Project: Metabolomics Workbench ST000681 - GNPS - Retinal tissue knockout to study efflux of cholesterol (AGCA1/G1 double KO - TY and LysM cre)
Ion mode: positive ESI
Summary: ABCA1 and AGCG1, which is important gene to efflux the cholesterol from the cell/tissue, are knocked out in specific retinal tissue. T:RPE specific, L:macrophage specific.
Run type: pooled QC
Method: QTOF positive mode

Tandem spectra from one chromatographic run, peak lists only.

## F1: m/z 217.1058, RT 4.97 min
> 50 %: 143.152. 15–50 %: 155.065; 217.107. ≤ 15 %: 55.055; 98.977; 115.070; 143.113; 175.980; 176.027; 199.095.

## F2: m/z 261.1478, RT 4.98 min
> 50 %: 235.170. 15–50 %: 143.154; 217.104. ≤ 15 %: 98.978; 149.059; 173.074; 176.019; 179.108; 218.116; 219.041.

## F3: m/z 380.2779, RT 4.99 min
> 50 %: 102.128; 338.340. 15–50 %: 235.168. ≤ 15 %: 149.022; 195.120; 303.310; 321.312; 321.325; 338.216; 380.273.

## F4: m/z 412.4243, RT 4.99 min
> 50 %: 338.342. 15–50 %: 59.063; 87.044; 363.309; 380.280; 395.267. ≤ 15 %: 175.129; 235.165; 321.319; 338.225.

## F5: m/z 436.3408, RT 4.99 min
> 50 %: 338.344. 15–50 %: 149.025; 195.120; 235.155; 338.217; 380.278; 395.268; 412.290; 419.318. ≤ 15 %: 436.343.

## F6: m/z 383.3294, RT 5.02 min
> 50 %: 354.373; 383.334. 15–50 %: 301.143; 337.225. ≤ 15 %: 175.134; 279.093; 284.294; 309.218; 354.227; 354.252.

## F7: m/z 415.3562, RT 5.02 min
> 50 %: 354.376; 383.333. 15–50 %: 301.144; 337.227; 399.245; 399.340; 415.355. ≤ 15 %: 151.074; 341.307; 399.303.

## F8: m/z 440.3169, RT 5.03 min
> 50 %: 354.376; 383.330. 15–50 %: 301.141; 337.228; 415.275. ≤ 15 %: 151.073; 284.293; 341.296; 399.252; 415.353.

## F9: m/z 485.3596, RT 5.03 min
> 50 %: 445.369. 15–50 %: 383.334; 485.364. ≤ 15 %: 139.074; 289.290; 307.302; 354.375; 417.368; 427.361; 440.306.

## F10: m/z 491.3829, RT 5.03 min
> 50 %: 445.371; 485.365. 15–50 %: 59.063; 354.376. ≤ 15 %: 301.134; 307.296; 383.327; 427.357; 440.291; 491.379.

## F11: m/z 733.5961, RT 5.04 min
> 50 %: 675.546. 15–50 %: 184.074; 733.598. ≤ 15 %: 301.142; 413.267; 445.369; 691.421.

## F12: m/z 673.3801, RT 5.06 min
> 50 %: 608.461. 15–50 %: 184.073; 340.361. ≤ 15 %: 313.141; 340.224; 340.402; 590.455; 590.481; 608.396.

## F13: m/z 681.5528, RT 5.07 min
> 50 %: 608.465; 681.552. 15–50 %: 340.358; 622.477. ≤ 15 %: 59.063; 184.075; 498.486; 590.461; 621.312; 673.374.

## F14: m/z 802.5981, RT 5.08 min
> 50 %: 752.527; 784.588; 802.597. 15–50 %: 184.073; 728.526. ≤ 15 %: 608.477; 681.555.

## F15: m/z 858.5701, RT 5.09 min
> 50 %: 817.550; 858.579. 15–50 %: 688.400; 784.583; 802.595. ≤ 15 %: 219.175; 576.273; 632.334; 744.458; 800.574.

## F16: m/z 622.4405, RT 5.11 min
> 50 %: 119.085; 605.315; 605.423. 15–50 %: 493.192; 510.188; 549.248; 566.256. ≤ 15 %: 223.052; 437.127; 454.136.

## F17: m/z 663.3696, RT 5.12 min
> 50 %: 605.320; 605.422; 622.320; 622.453; 663.373. 15–50 %: 59.063; 493.195; 510.188; 549.254. ≤ 15 %: 566.257.

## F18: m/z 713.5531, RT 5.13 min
> 50 %: 663.475. 15–50 %: 184.072; 622.318; 663.371. ≤ 15 %: 566.254; 605.315; 605.419; 622.427; 622.461; 654.431.

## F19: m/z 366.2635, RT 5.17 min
> 50 %: 88.113; 301.142. 15–50 %: 149.023. ≤ 15 %: 88.078; 205.087; 284.289; 301.178; 313.152; 366.263.

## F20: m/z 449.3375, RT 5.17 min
> 50 %: 59.063. 15–50 %: 301.143; 449.338. ≤ 15 %: 149.022; 205.087; 279.090; 284.295; 313.148; 366.271; 366.367.

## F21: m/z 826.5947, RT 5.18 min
> 50 %: 540.477; 664.471; 723.545. 15–50 %: 808.587; 826.597. ≤ 15 %: 146.983; 184.072; 500.486; 518.493; 724.552.

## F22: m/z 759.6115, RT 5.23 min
> 50 %: 701.561. 15–50 %: 184.073; 759.613. ≤ 15 %: 687.545.

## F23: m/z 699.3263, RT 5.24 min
> 50 %: 640.466. 15–50 %: 184.073; 516.475; 601.531. ≤ 15 %: 146.981; 420.243; 421.230; 494.491; 579.536; 657.159.

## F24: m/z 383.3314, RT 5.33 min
> 50 %: 383.329. 15–50 %: 301.142; 366.262; 366.372. ≤ 15 %: 59.052; 159.116; 279.092; 349.351; 366.142; 366.221.

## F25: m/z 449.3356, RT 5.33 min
> 50 %: 59.063. 15–50 %: 383.332; 449.338. ≤ 15 %: 279.093; 301.145; 366.215; 366.259; 366.375; 383.246; 383.279.

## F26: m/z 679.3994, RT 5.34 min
> 50 %: 677.561; 679.395. 15–50 %: 184.073; 621.347. ≤ 15 %: 59.062; 185.078; 415.179; 449.342; 677.444.

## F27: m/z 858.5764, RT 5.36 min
> 50 %: 711.532; 822.548. 15–50 %: 652.470; 817.546; 858.579. ≤ 15 %: 184.073; 219.175; 528.475; 564.351; 701.569.

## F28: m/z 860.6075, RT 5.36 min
> 50 %: 711.527; 822.544. 15–50 %: 652.470; 858.584; 860.619. ≤ 15 %: 413.267; 518.491; 528.477; 817.562; 842.602.

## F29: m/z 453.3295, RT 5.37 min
> 50 %: 352.358. 15–50 %: 337.224; 453.333. ≤ 15 %: 175.134; 187.038; 351.245; 352.234; 352.264; 354.245; 354.364.

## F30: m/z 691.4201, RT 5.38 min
> 50 %: 184.073; 653.444. 15–50 %: 185.076; 186.078; 413.267; 670.471. ≤ 15 %: 301.142; 352.359; 519.373; 673.554.
